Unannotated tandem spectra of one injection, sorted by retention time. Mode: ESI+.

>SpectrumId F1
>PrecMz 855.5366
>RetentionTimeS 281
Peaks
120.0611|7
355.2581|21
373.2692|7
431.2708|43
432.2788|12
447.2410|47
448.2462|28
449.2477|9
453.2549|43
465.2471|71
466.2551|18
483.2566|17
643.3859|11
855.5297|100
END

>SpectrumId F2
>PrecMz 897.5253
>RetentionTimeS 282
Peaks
80.9283|7
431.2712|19
432.2722|9
453.2543|30
454.2599|8
465.2481|5
489.2337|100
490.2362|29
491.2333|24
492.2321|12
561.6310|4
743.4296|4
855.5284|11
856.5294|7
END

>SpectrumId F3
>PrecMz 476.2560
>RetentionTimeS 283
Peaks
141.0530|8
355.2590|100
356.2625|39
419.2527|6
431.2687|9
432.2809|33
433.2780|13
437.2482|10
447.2425|41
448.2426|14
451.2909|8
465.2506|58
466.2557|14
467.2502|8
END

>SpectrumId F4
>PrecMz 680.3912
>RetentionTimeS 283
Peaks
104.0891|10
153.0506|10
249.1743|12
355.2590|100
356.2607|38
364.1720|10
373.2668|29
428.2550|10
447.2315|33
448.2395|11
465.2437|48
483.2566|12
485.2492|11
642.0334|11
END

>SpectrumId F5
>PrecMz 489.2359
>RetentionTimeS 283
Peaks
80.9271|36
82.9265|16
173.1173|16
411.2111|32
429.2275|37
431.2719|54
433.2545|14
447.2444|90
448.2411|16
453.2554|58
465.2484|100
466.2511|16
483.2542|19
484.2695|14
END

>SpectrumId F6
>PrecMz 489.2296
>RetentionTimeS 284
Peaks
80.9263|13
201.1513|14
355.2546|17
393.2048|13
411.2103|27
429.2238|27
431.2693|40
447.2299|82
447.2873|12
453.2589|48
465.2482|100
466.2500|12
483.2599|32
489.2263|13
END

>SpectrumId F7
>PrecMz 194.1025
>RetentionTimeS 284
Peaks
77.0160|5
80.0337|8
83.0540|10
107.0311|36
133.0502|5
135.0047|5
135.0282|100
135.9720|9
136.0262|5
136.0822|11
150.0367|5
150.9030|9
163.0468|6
194.1040|12
END

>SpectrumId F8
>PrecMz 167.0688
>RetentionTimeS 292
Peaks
84.9404|100
103.0372|23
120.0604|33
121.0656|12
124.0201|7
134.9076|10
135.0757|5
139.0835|7
161.9901|5
END

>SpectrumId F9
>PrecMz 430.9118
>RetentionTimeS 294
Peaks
91.0354|46
123.0279|68
138.9875|61
158.9532|100
166.8951|71
168.9236|49
187.1311|54
246.9785|76
271.0023|50
274.8824|49
284.1169|49
298.9301|58
395.2902|51
429.2359|60
END

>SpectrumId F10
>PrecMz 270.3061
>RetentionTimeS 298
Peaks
86.9588|12
95.0677|10
102.1077|23
110.0413|12
150.9251|10
151.0977|11
152.9363|9
172.9751|9
186.2097|100
187.2080|24
188.9092|13
206.1005|12
223.1337|10
270.3062|64
END

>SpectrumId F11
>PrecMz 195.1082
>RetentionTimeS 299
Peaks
91.0306|7
97.9701|12
98.0400|4
107.0310|15
108.0304|7
110.9558|6
117.9198|5
135.0264|100
136.0326|7
136.9130|7
151.0801|4
154.0042|5
166.9125|7
END

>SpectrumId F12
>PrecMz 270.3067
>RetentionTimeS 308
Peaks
84.9406|3
102.1102|3
102.9513|2
110.0519|2
135.0177|3
158.9178|2
176.0478|2
179.0292|2
183.0552|2
186.2085|25
187.2139|2
195.0143|2
197.9614|2
270.3068|100
END

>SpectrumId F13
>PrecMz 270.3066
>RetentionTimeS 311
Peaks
85.0794|1
102.1071|3
114.1113|1
114.9004|1
121.0839|1
152.9729|1
186.2089|28
187.2131|6
190.1433|1
224.9256|1
229.0363|1
240.2201|1
254.2379|1
270.3051|100
END

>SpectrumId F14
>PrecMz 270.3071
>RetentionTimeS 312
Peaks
80.9276|1
85.0815|2
102.1088|6
109.0454|2
114.8996|1
120.0648|1
123.1003|1
184.1864|1
186.2087|23
198.0941|2
225.2184|1
234.1171|1
267.0069|1
270.3064|100
END

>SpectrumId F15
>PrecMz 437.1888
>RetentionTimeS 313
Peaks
80.9267|8
112.9839|8
138.0037|9
168.1879|12
184.9990|9
206.9218|11
234.9446|12
263.1483|11
300.8712|14
302.9917|9
332.3160|19
408.1846|9
420.0285|9
437.1882|100
END

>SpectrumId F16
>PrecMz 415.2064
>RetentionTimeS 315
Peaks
84.9384|3
85.0083|11
90.9473|3
99.0241|3
107.0690|29
119.0685|100
120.0709|7
133.0468|4
133.0814|3
135.0635|18
220.9362|4
294.8754|3
342.9039|2
350.9984|3
END

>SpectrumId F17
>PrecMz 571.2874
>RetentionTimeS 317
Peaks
129.0864|9
204.0007|9
237.1356|9
254.9238|9
255.0803|8
272.9273|9
327.2118|8
340.8699|9
437.1927|100
438.1957|40
439.1934|13
479.2096|9
495.7364|10
569.3237|10
END

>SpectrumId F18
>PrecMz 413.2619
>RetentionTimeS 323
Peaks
91.0358|23
107.0687|31
119.0678|100
120.0742|14
135.0663|14
190.0074|12
199.0962|8
208.8904|8
219.0851|8
256.9491|8
263.9217|8
354.2174|11
378.1160|9
413.2649|60
END

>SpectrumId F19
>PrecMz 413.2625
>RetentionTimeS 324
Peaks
80.9258|6
91.0332|5
107.0686|23
111.0759|6
119.0684|100
121.0755|5
135.0609|20
158.1031|8
164.9122|6
188.9497|5
263.9119|5
264.9777|5
334.3520|7
413.2623|31
END

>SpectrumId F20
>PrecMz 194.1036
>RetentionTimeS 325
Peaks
80.0408|5
91.0342|6
107.0304|74
135.0276|100
135.0739|3
136.0327|11
154.0836|8
194.1045|8
END

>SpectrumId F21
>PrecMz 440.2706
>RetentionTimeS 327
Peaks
132.9695|10
169.0757|7
181.0070|10
195.0735|10
238.9199|7
246.9964|7
294.8920|9
302.9592|9
308.9035|9
341.2234|10
372.9731|8
375.0410|8
437.1882|100
438.1866|24
END

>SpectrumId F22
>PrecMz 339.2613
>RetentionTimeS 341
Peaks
81.0483|14
109.0840|10
131.0683|11
145.0854|15
149.1191|12
159.1010|11
173.1184|13
175.1350|10
187.1352|20
215.1700|13
281.2164|12
321.2492|100
322.2498|23
339.2596|64
END

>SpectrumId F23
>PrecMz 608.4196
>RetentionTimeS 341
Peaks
195.1240|3
261.1742|2
339.2643|5
357.2717|100
358.2753|27
359.2794|7
403.2639|3
412.2679|3
413.2295|3
431.2450|11
432.2458|4
449.2547|21
450.2607|8
467.2637|16
END

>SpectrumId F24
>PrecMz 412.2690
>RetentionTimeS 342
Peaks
107.0676|6
119.0676|6
135.1014|6
161.1207|6
195.1236|11
221.1431|10
243.2005|5
247.1602|9
275.1928|11
289.2020|6
321.2486|7
357.2729|100
358.2730|21
395.2180|9
END

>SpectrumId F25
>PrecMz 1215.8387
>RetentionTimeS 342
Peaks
431.2517|3
437.2586|14
823.5403|100
824.5455|50
825.5447|13
826.5524|3
827.5416|3
829.5586|35
830.5594|8
END

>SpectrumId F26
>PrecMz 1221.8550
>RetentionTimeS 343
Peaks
437.2583|48
438.2629|11
439.2699|2
455.2753|2
823.5400|6
824.5457|15
825.5486|15
826.5488|5
827.5373|4
828.5372|2
829.5582|100
830.5635|50
831.5639|15
832.5748|3
END

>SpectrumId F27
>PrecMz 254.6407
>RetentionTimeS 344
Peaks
81.0503|40
83.0656|19
107.0666|35
109.0823|42
150.0481|21
161.0573|18
164.0637|28
170.0672|25
177.0738|32
184.0839|20
197.0891|29
216.1178|31
225.1196|100
234.1266|26
END

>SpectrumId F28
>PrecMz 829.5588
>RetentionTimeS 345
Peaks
339.2709|3
357.2727|4
415.2755|15
416.2796|3
433.2943|3
437.1898|51
437.2588|100
438.1924|16
438.2633|20
439.2572|3
455.2722|4
757.5147|3
825.5347|3
829.5585|19
END

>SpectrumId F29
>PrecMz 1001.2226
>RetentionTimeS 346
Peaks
357.2730|16
358.2779|3
590.9130|2
599.4100|5
599.9139|3
608.4188|100
608.9193|76
609.4216|30
609.9225|6
610.4194|5
610.9116|2
806.5441|2
823.5363|8
824.5345|3
END

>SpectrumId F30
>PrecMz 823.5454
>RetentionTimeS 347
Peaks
411.1976|5
415.2778|14
431.2510|36
432.2620|13
437.1830|11
437.2619|51
449.2479|13
618.3782|5
627.3954|16
627.9056|17
628.3909|6
633.4064|4
681.4460|4
823.5442|100
END

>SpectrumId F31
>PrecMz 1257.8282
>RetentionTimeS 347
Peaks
357.2740|3
437.2603|3
473.2371|100
474.2424|25
475.2346|39
476.2400|9
829.5530|3
830.5703|3
865.5301|12
866.5392|4
867.5477|6
END

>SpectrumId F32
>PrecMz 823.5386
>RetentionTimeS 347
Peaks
358.2720|7
415.2771|14
431.2637|23
432.2542|9
434.2595|5
437.1902|12
437.2621|31
449.2552|14
467.2666|7
627.3942|19
627.8878|8
628.3966|7
628.9075|10
823.5431|100
END

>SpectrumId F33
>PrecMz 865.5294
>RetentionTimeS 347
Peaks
80.9264|14
82.9254|9
353.1580|10
357.2695|19
437.2639|41
440.2824|10
473.2392|100
474.2459|38
475.2364|54
476.2377|30
555.7005|10
573.2422|9
605.3528|9
823.5543|13
END

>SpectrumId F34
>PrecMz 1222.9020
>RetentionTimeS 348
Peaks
437.2599|55
438.2638|15
439.2661|4
455.2727|2
823.5444|2
824.5547|4
825.5571|5
826.5438|3
827.5394|3
829.5597|100
830.5643|50
831.5650|12
832.5659|6
END

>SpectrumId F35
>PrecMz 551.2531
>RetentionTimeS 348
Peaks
155.0681|5
158.0726|5
205.1469|4
358.2802|4
371.9232|4
437.2606|100
438.2617|23
449.1885|4
449.2473|8
450.2498|5
455.2734|4
456.2831|5
505.2414|17
506.2484|7
END

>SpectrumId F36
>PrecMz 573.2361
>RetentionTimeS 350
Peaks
236.1538|11
256.8771|7
357.2712|12
375.2637|7
431.2406|9
437.2584|100
438.2608|36
439.2810|11
456.2743|8
467.2630|10
471.2322|8
495.1539|7
505.2405|9
543.2138|9
END

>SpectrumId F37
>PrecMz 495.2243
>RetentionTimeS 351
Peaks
107.0352|14
143.0750|10
158.9483|18
164.8991|10
244.0443|12
358.2728|13
397.2658|10
399.1992|13
421.2272|15
437.2603|100
439.2767|17
449.2632|9
475.2771|14
495.2255|11
END

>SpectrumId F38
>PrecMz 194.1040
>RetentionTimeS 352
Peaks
81.0145|7
90.9275|7
98.9566|14
100.0299|6
105.0276|6
107.0319|37
108.0635|8
125.0499|6
135.0273|100
135.0987|5
136.0322|5
140.9343|6
151.0952|7
194.1075|8
END

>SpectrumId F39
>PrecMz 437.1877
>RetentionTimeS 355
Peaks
122.9403|13
131.0729|9
148.9380|9
158.9684|10
188.9047|12
210.1772|11
236.9112|10
243.2077|16
350.8346|11
357.2774|26
391.2108|10
431.2363|10
435.2489|10
437.1905|100
END

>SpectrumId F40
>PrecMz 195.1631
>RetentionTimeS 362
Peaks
95.0309|9
98.0430|9
107.0316|66
108.0336|17
125.0111|7
135.0282|100
136.0300|28
136.9412|9
137.0918|4
139.0726|10
167.0496|7
END

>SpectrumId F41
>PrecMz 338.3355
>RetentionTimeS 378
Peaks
81.0501|47
83.0661|92
85.0823|33
91.0346|26
93.0493|31
95.0663|41
97.0829|100
100.0581|74
109.0814|25
111.1005|39
121.0828|48
135.0998|42
303.2919|28
338.3363|27
END

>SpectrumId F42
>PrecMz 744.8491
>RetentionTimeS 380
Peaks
90.9569|9
148.9274|14
200.9395|100
287.0905|8
336.9140|16
369.0070|10
404.9091|27
409.9269|12
437.1876|10
458.8606|11
498.2141|9
567.1675|8
617.1312|9
628.8203|10
END

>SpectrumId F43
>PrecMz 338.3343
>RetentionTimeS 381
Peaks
83.0657|100
84.0701|20
85.0814|19
86.0392|22
95.0673|52
97.0488|27
97.0830|76
100.0572|25
107.0664|30
111.0633|41
114.0732|31
121.0842|22
135.1004|34
156.1256|20
END

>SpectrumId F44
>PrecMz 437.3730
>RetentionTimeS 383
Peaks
158.9443|26
174.9621|33
180.0423|24
252.8655|27
255.0550|22
301.2540|29
307.2195|24
357.3165|39
360.3280|22
376.3229|24
384.3136|23
386.8133|23
402.3293|100
420.1533|24
END

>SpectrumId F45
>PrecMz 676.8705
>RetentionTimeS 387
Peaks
90.9551|12
111.0643|12
128.9336|10
200.9388|100
303.2921|10
336.9188|31
338.3387|23
338.9258|11
339.3352|11
345.2085|14
377.2491|10
405.1863|12
503.2658|11
510.8112|11
END

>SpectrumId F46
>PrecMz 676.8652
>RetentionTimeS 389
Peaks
111.0628|7
125.1134|7
128.9369|7
184.9611|7
200.9391|100
226.9441|10
294.8651|8
321.1479|7
321.3154|11
329.2053|9
336.9203|18
337.2400|8
365.1364|8
457.0233|7
END

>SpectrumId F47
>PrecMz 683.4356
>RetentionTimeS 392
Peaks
128.9399|13
209.0736|7
226.9438|13
345.2284|6
355.0573|6
414.0052|6
414.0628|8
437.1917|6
458.8685|7
478.2183|6
598.3519|8
666.0451|8
681.3688|6
683.4321|100
END

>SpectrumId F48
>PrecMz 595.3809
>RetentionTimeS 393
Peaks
90.9547|11
110.0182|8
155.0547|9
184.8754|13
186.8697|7
199.0851|9
200.9437|7
216.9362|8
262.0704|7
311.2946|9
312.3163|10
320.8540|8
509.2890|8
595.3831|100
END

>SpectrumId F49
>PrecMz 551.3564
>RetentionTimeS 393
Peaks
153.1193|6
155.0505|5
218.9360|7
264.1929|6
292.2190|5
316.9303|6
414.1742|6
437.2440|8
495.6012|6
499.2373|8
506.2504|7
548.3670|12
549.3340|9
551.3589|100
END

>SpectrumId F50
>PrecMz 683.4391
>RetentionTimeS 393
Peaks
119.0651|10
128.9332|8
158.9559|14
211.0231|7
216.9188|8
264.9166|7
295.1711|7
352.7813|7
354.9024|7
391.2208|8
434.9214|7
482.7344|7
488.9094|8
683.4335|100
END

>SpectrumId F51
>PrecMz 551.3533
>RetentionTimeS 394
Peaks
82.9258|9
108.0392|9
128.9373|8
171.0591|11
174.9480|10
217.1804|10
242.9049|9
296.3132|10
345.2298|18
494.0092|10
548.3813|10
549.3353|11
549.4042|11
551.3527|100
END

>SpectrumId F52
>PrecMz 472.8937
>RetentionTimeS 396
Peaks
95.0658|9
124.9816|11
200.9394|100
204.0499|9
226.9407|18
257.0293|16
266.0930|15
273.1626|12
279.1433|9
283.2501|9
317.2220|13
403.2383|12
453.2478|14
471.1848|12
END

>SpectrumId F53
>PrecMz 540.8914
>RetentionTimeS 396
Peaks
90.9566|9
173.9916|8
200.9410|100
202.8887|8
205.1027|7
226.9402|8
252.8474|8
256.2547|14
268.9282|7
277.0888|8
336.9223|8
375.1838|8
483.2936|9
497.3449|11
END

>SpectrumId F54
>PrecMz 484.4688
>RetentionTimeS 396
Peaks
90.9576|24
91.0366|14
102.0748|24
109.0845|17
131.9979|13
137.0850|14
228.2207|100
246.2314|21
255.2209|31
256.2503|41
257.2567|19
283.2548|69
438.2636|29
484.4703|87
END

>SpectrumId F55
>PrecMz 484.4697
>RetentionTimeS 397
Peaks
88.0538|14
200.1880|15
200.9387|9
228.2230|75
229.2240|38
255.2231|33
256.2528|34
257.2567|12
283.2561|100
311.2831|17
424.1435|8
437.2583|27
438.2595|9
484.4661|63
END

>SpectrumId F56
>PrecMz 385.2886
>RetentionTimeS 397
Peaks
121.0115|9
137.0424|7
184.8714|15
224.0933|12
225.0185|13
325.0471|7
325.2269|12
343.1236|5
366.3334|8
383.2060|13
383.2594|7
385.2880|100
END

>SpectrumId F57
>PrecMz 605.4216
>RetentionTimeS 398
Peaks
90.9616|7
128.9345|7
140.0569|7
158.9492|10
173.2160|8
184.8728|5
189.1066|6
200.9398|100
209.0231|7
226.9411|6
237.0644|6
247.1918|6
336.9183|14
605.4219|62
END

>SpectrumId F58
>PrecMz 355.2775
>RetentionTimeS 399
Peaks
76.9845|10
78.9691|8
85.0426|10
95.0151|12
95.0683|10
96.9751|24
115.0398|8
119.0339|9
142.9248|8
177.1112|10
218.1039|9
247.2333|11
291.2191|12
355.2794|100
END

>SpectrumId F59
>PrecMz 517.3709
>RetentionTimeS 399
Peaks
90.9586|8
128.9367|18
129.9368|5
158.9527|5
174.9391|10
179.9874|6
229.1215|7
264.9150|6
280.1436|6
285.1748|5
288.1405|5
463.2806|5
515.3755|5
517.3692|100
END

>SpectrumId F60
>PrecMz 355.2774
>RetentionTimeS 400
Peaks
88.9870|8
93.0537|14
115.0389|18
133.0528|15
137.0312|11
147.1059|22
149.0472|10
168.0971|13
181.0728|12
207.1218|11
223.1617|9
274.9875|9
313.3179|14
355.2752|100
END

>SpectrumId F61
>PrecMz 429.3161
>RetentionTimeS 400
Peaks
90.9572|100
128.9367|7
158.0886|9
158.9485|73
165.0742|7
184.8750|9
226.9436|30
230.2355|7
279.1801|7
311.3024|10
341.2137|9
426.4663|9
427.3164|7
429.3149|72
END

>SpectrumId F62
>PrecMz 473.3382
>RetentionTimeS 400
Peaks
90.9568|10
132.9725|8
165.0300|8
192.9779|8
200.9404|42
213.2187|8
237.1595|12
327.1780|8
334.0442|11
339.2288|9
356.1219|8
361.2323|8
453.2117|8
473.3392|100
END

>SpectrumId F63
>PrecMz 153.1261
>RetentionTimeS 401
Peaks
80.0302|4
84.0492|4
98.0640|4
110.0592|4
111.0745|13
112.0817|4
116.0386|4
125.0905|13
127.0690|4
136.0853|5
137.0910|3
153.1243|100
END

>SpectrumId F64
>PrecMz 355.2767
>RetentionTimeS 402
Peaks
80.9610|9
81.0489|9
82.9238|10
94.0208|9
94.9963|10
95.0694|13
101.0217|10
121.0883|10
133.0563|14
201.1546|16
203.1662|10
206.9406|11
254.1291|9
355.2770|100
END

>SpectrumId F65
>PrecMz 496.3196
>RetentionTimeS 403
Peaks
83.0408|13
90.9565|78
158.9510|67
168.9400|14
226.9401|100
295.0434|11
321.2325|12
357.1368|16
357.2677|10
375.1530|9
458.1832|11
493.2861|22
494.2792|10
496.3244|24
END

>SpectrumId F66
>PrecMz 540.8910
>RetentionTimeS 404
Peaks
90.9513|8
158.9478|16
200.9406|100
252.8664|20
255.9180|8
256.2520|37
283.2532|23
284.2832|8
302.2885|13
311.2833|31
385.1879|8
461.3545|12
469.0374|9
522.5207|8
END

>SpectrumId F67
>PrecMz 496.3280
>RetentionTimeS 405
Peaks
90.9572|39
91.9601|19
118.9577|19
158.9501|100
200.9385|11
226.9426|92
242.2211|12
267.1633|18
323.1726|11
332.9757|14
364.2258|15
493.3278|10
494.4736|13
496.3247|39
END

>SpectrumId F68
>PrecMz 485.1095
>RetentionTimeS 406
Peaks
90.9571|22
95.0689|13
156.9357|11
171.1064|16
217.0649|10
226.9479|11
228.2246|10
255.2243|16
272.9762|10
283.2552|26
284.2729|13
399.2780|14
437.2526|42
485.1108|100
END

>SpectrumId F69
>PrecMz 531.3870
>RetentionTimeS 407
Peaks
90.9582|11
132.9738|6
158.9463|6
200.9395|7
256.2537|8
269.9359|8
283.2542|10
313.2498|7
343.1919|6
345.3051|7
349.1796|6
492.2776|9
529.4564|6
531.3857|100
END

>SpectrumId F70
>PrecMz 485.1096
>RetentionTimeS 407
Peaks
80.9268|9
97.0800|9
113.0912|18
148.9663|15
158.9498|16
255.2267|11
269.0832|10
283.2566|27
317.3065|14
338.2014|9
395.2048|11
437.2558|8
465.2476|10
485.1093|100
END

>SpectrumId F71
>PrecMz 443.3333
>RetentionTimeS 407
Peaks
90.9576|5
107.9520|7
121.0469|6
128.9346|7
182.9616|5
262.8637|11
287.1242|6
302.8553|5
307.1410|5
309.0823|6
357.0150|5
378.2487|5
441.2261|5
443.3299|100
END

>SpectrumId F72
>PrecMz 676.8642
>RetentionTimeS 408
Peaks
90.9570|6
115.0715|5
150.0706|6
151.0363|5
158.9446|6
184.8807|8
200.9399|100
226.9382|17
336.9169|31
338.3584|5
404.9166|12
572.3305|5
673.4321|5
674.4806|6
END

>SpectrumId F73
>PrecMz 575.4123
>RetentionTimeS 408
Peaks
90.9542|4
128.9383|11
169.9988|5
177.1122|5
200.9396|20
252.8636|6
253.0442|10
263.8896|5
354.8213|5
437.1762|5
448.2584|5
540.8505|5
573.3672|6
575.4125|100
END

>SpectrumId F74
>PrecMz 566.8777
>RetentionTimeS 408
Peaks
90.9568|39
102.0740|6
158.9490|73
159.9492|8
226.8638|11
226.9378|100
227.9468|8
296.8617|7
297.9018|7
297.9912|9
311.2895|15
339.3129|7
499.2670|8
533.3449|9
END

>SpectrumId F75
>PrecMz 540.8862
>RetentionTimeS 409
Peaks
90.9557|7
200.9406|100
226.8690|6
226.9435|7
256.2523|26
257.2488|9
268.9291|4
283.2546|20
294.8506|5
311.2891|47
312.2890|7
538.3917|7
538.5142|5
538.5812|6
END

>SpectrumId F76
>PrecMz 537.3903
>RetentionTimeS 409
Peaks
83.0685|10
105.0515|8
195.0803|9
200.9410|100
227.9936|7
256.2512|33
274.2809|8
283.2493|13
284.2781|15
291.1139|7
311.2852|35
312.2989|8
431.7155|8
537.3961|24
END

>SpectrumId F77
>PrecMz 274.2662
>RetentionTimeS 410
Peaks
88.0541|9
109.0831|9
129.0515|7
135.0773|8
136.0611|8
185.0961|7
190.0918|11
193.1394|5
254.2337|11
256.2493|7
272.3080|10
274.2647|100
END

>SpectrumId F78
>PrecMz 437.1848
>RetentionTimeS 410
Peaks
122.0497|20
128.9328|22
162.9864|22
184.8776|100
185.8790|21
196.1436|30
226.1974|25
226.9392|22
252.8691|50
371.1587|29
372.1701|20
376.2535|25
395.3723|30
435.2019|20
END

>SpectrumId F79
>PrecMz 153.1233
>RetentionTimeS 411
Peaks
95.0430|3
96.0621|3
98.0651|12
109.0570|7
111.0710|3
125.0902|4
137.0933|4
153.1241|100
END

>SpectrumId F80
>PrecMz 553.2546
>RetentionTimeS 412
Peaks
90.9574|3
158.9521|6
226.9447|3
254.9703|2
269.2881|2
311.2908|3
354.1339|3
419.1833|3
420.1835|3
437.2604|6
550.6232|21
551.3586|2
551.6296|19
553.2516|100
END

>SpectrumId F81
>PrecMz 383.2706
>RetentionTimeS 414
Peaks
90.9518|7
94.0049|8
133.0856|5
138.0668|8
171.1028|9
185.8775|8
210.1708|11
246.1056|9
269.8916|8
315.1825|15
324.3187|8
345.2373|5
380.3359|9
383.2725|100
END

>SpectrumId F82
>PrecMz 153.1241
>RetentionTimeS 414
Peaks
84.0231|2
96.0630|16
97.0668|2
98.0689|3
110.0599|3
111.0746|9
123.0731|4
125.0915|4
136.0947|3
137.0956|5
151.1087|3
153.1246|100
END

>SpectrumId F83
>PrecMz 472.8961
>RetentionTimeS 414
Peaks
83.0396|13
118.9887|7
147.0274|6
200.9410|100
226.9385|6
245.1031|6
248.1547|6
253.1582|10
268.2568|8
287.0983|8
380.1962|7
470.2587|8
471.0768|7
471.3269|67
END

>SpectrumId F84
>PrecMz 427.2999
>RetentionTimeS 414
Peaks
90.9577|100
158.9514|64
167.0949|7
170.9907|9
189.0028|6
226.9423|43
267.0497|9
301.1313|19
316.1090|6
357.1429|18
358.1461|12
372.1754|8
425.2881|21
427.2982|56
END

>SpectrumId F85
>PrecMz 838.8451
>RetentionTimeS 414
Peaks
90.9610|8
140.9436|5
158.9485|9
200.9369|5
226.8828|5
226.9403|100
227.9423|4
362.9229|31
363.9272|5
430.9075|26
498.8365|5
504.4680|5
835.5717|12
836.5823|7
END

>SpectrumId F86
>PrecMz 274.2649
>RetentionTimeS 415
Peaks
88.0568|23
100.0562|5
102.0701|5
106.0670|10
107.8915|5
107.9497|4
173.0703|7
175.0906|6
181.0837|4
231.1757|4
254.2317|7
256.2549|16
272.2545|9
274.2657|100
END

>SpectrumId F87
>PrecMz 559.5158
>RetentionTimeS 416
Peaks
90.9560|10
158.9561|10
216.9102|16
226.9408|12
235.1225|8
256.2534|15
280.1140|10
286.8305|9
352.7987|8
357.1378|15
501.3417|8
513.3803|10
557.4448|8
559.5125|100
END

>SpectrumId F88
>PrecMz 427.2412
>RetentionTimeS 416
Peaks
90.9567|100
140.9445|10
151.0428|9
155.0593|12
158.9485|60
167.0872|9
226.1033|10
226.9413|51
289.1660|9
315.1138|22
357.1383|21
379.2328|9
425.2781|16
427.2411|37
END

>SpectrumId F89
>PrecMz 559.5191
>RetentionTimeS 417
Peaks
90.9577|29
158.9498|18
200.9386|9
216.9124|8
226.9391|11
311.2837|7
358.1631|6
371.2852|6
402.2739|6
472.3414|6
493.0810|6
555.9099|9
557.3884|6
559.5169|100
END

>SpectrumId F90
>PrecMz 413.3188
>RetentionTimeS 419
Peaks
83.0405|8
107.9479|6
119.0692|15
120.0740|8
133.0488|6
136.0588|7
158.1024|11
208.9952|5
263.0354|4
270.2706|6
274.1280|8
369.1070|7
384.4278|7
413.3231|100
END

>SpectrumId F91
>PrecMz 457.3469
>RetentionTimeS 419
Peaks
124.9283|8
137.0415|10
164.9216|9
184.8755|40
185.8782|12
212.2211|8
225.9085|11
237.1408|8
240.1499|9
252.8638|19
283.2538|8
320.8678|9
455.2728|17
457.3474|100
END

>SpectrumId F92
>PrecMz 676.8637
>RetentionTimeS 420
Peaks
90.9575|10
158.9466|3
200.9398|100
202.9445|3
226.9422|10
242.9257|3
301.1973|3
310.9169|3
311.2881|3
336.9182|24
378.9038|4
538.3899|3
542.3821|3
673.6608|3
END

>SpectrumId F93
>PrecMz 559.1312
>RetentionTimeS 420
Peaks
90.9578|9
128.9386|10
158.9488|9
189.0402|6
200.9453|7
217.9113|6
220.9433|5
225.0546|5
226.9370|8
238.9238|5
240.2239|5
265.9187|5
283.2561|9
559.1303|100
END

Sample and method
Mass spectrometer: maXis
Study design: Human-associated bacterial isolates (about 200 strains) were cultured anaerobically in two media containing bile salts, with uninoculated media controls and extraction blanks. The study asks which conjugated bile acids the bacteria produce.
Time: 72 h anaerobic incubation
Medium: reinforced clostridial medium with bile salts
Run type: medium control
Method: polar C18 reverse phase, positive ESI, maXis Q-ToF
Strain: Prevotella veroralis F0319
Extract: methanol
Title: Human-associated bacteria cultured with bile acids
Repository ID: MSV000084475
